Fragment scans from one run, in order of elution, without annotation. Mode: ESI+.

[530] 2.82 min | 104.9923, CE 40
62.060: 98%
75.916: 88%
77.061: 86%
99.132: 100%

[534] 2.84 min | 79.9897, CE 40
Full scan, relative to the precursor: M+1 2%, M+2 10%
54.321: 73%
56.395: 100%
57.969: 72%
58.183: 71%
61.760: 74%

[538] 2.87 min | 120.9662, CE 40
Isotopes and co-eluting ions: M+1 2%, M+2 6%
61.646: 65%
70.213: 56%
74.072: 88%
74.079: 100%
108.544: 73%

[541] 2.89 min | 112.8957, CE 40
70.065: 6%
72.081: 5%
112.896: 100%

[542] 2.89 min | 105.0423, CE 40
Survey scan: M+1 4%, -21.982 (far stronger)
50.233: 58%
51.617: 52%
61.674: 70%
62.060: 61%
64.016: 100%
72.497: 58%
74.188: 61%
74.689: 63%

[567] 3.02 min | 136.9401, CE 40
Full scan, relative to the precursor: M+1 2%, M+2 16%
54.845: 96%
74.324: 98%
77.651: 99%
79.119: 91%
83.277: 100%

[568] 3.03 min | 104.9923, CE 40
62.060: 98%
64.016: 100%
64.061: 85%
66.492: 81%
86.240: 98%

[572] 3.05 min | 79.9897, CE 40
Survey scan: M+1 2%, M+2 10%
54.118: 100%
63.815: 95%

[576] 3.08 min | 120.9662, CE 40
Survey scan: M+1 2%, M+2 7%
53.025: 37%
74.079: 100%
77.891: 46%

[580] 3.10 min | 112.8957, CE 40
70.065: 7%
112.896: 100%

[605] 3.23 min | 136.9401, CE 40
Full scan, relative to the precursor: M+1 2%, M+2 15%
56.161: 74%
57.887: 70%
58.742: 71%
67.395: 80%
74.121: 80%
74.840: 100%
76.605: 80%
89.067: 81%
97.760: 85%
98.594: 95%
101.201: 88%
109.119: 81%

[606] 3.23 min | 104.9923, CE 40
52.900: 51%
62.060: 100%
64.016: 62%
64.894: 55%
95.112: 72%

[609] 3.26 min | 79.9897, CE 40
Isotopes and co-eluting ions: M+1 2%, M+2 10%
55.644: 100%

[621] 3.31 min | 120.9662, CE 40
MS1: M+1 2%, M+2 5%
74.072: 55%
74.079: 100%
75.076: 59%
98.023: 39%

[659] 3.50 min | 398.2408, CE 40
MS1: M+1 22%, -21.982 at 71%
398.241: 100%
398.350: 1%

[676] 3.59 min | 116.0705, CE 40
70.065: 100%
116.071: 25%

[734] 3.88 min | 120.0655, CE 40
56.050: 58%
73.060: 35%
74.060: 100%
74.079: 54%
120.069: 55%

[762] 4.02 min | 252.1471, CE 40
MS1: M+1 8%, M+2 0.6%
122.995: 37%
140.022: 100%

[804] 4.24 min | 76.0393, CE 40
58.066: 100%

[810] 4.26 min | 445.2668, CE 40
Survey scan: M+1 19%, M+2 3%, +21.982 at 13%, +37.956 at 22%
59.061: 100%
89.060: 3%

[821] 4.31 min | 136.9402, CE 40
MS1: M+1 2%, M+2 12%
50.924: 69%
54.272: 66%
55.567: 82%
60.266: 70%
82.600: 79%
91.124: 86%
94.288: 91%
104.456: 100%

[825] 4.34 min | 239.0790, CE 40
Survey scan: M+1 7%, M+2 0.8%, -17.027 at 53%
59.061: 100%
140.022: 3%

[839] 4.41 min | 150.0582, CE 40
53.016: 55%
54.020: 59%
55.047: 64%
56.050: 92%
68.912: 63%
104.053: 100%
133.032: 80%

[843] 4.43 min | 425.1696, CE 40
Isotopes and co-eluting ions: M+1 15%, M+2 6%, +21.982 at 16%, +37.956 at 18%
77.964: 48%
85.028: 56%
103.083: 50%
281.045: 78%
299.058: 100%
325.070: 73%

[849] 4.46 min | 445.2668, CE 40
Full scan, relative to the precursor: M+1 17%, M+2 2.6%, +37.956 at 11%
59.061: 100%
89.060: 3%

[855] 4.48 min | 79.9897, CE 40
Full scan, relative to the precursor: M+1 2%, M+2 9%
70.857: 100%

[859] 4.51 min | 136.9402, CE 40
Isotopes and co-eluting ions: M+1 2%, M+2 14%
50.935: 81%
50.938: 93%
86.996: 96%
95.891: 100%
98.136: 93%

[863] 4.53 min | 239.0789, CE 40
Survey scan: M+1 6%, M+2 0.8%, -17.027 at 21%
59.061: 100%

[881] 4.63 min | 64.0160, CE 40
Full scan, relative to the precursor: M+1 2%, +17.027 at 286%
50.795: 84%
57.778: 96%
59.955: 98%
61.470: 100%

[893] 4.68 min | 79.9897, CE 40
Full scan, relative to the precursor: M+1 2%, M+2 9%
50.194: 74%
53.691: 100%
59.800: 94%

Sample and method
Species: Mus musculus
Acquired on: Thermo Q Exactive Orbitrap
Run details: material: tumor interstitial fluid (pancreatic ductal adenocarcinoma); genotype: myeloid Arg1 knockout (LysM-Cre; Arg1fl/fl); chromatography: HILIC; XBridge Amide (100 x 4.6mm,3.5um)
Dataset: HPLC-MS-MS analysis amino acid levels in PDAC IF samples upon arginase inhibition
